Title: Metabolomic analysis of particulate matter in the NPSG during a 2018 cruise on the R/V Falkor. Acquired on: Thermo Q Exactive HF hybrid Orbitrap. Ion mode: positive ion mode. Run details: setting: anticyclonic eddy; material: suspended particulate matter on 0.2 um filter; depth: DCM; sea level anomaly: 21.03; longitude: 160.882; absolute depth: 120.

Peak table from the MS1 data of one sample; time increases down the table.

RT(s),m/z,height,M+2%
498,126.091,4.5e4,-
499,163.112,5.4e4,-
499,114.987,5.0e4,-
499,490.004,4.7e4,-
500,253.180,3.8e4,-
500,94.546,2.3e5,-
500,117.103,4.7e4,-
500,251.164,4.2e4,-
501,257.990,8.3e4,-
501,237.153,7.9e4,-
501,95.050,7.0e4,-
501,418.244,6.2e4,-
501,213.981,5.2e4,-
501,320.170,5.0e4,-
501,250.907,4.9e4,-
501,127.050,4.7e4,-
501,391.284,4.5e4,-
503,101.079,4.4e4,-
503,246.134,3.8e4,-
504,240.123,4.6e4,-
504,174.011,4.0e4,-
506,143.154,1.1e5,-
506,222.149,4.3e4,-
507,576.032,7.6e4,-
507,385.994,4.9e4,-
507,147.117,3.8e4,-
509,256.154,4.1e4,-
509,192.138,3.9e4,-
510,166.071,4.1e4,-
511,720.019,8.7e4,-
511,735.042,6.7e4,-
511,295.928,6.1e4,-
511,133.101,5.7e4,-
511,85.077,4.3e4,-
511,201.011,4.0e4,-
512,390.212,3.9e4,-
513,222.991,5.4e4,-
513,141.139,5.0e4,-
513,273.133,4.5e4,-
513,177.091,3.8e4,-
514,151.042,5.1e4,-
514,185.034,4.5e4,-
514,153.128,4.2e4,-
515,82.538,8.2e4,-
515,164.107,4.7e4,-
515,101.079,4.1e4,-
515,170.089,4.1e4,-
516,734.043,4.6e4,-
517,84.081,4.8e4,-
517,345.003,4.3e4,-
517,290.269,3.7e4,-
518,187.108,5.3e4,-
518,299.149,3.9e4,-
521,192.138,4.2e4,-
521,174.011,4.0e4,-
522,736.040,5.5e4,-
522,722.016,5.8e4,-
522,185.154,4.5e4,-
523,195.076,1.7e5,-
523,737.038,5.1e4,-
523,247.166,4.9e4,-
523,241.107,4.8e4,-
523,368.496,4.8e4,-
523,269.175,4.3e4,-
524,129.139,5.3e4,-
526,149.063,1.7e5,-
526,718.022,1.1e5,-
526,272.134,6.3e4,-
526,275.956,4.6e4,-
526,332.207,4.5e4,-
526,716.561,4.0e4,-
526,211.097,3.9e4,-
526,391.284,3.7e4,-
527,145.061,7.4e4,-
527,165.058,4.9e4,-
527,197.122,4.1e4,-
527,226.144,3.8e4,-
528,208.984,5.0e4,-
528,166.136,4.8e4,-
528,290.269,4.2e4,-
530,94.546,2.2e5,-
530,158.118,7.5e4,-
530,87.045,6.9e4,-
530,343.006,5.6e4,-
530,293.923,4.7e4,-
530,122.072,3.8e4,-
531,213.099,1.8e5,-
531,358.510,3.6e4,-
532,144.113,5.4e4,-
532,266.160,4.5e4,-
533,147.100,1.6e5,-
533,550.562,5.8e4,-
533,133.101,4.3e4,-
533,98.060,4.2e4,-
533,716.025,1.0e5,-
534,96.045,5.8e4,-
534,212.212,5.2e4,-
535,90.055,8.6e4,-
536,165.961,4.2e4,-
536,73.077,3.7e4,-
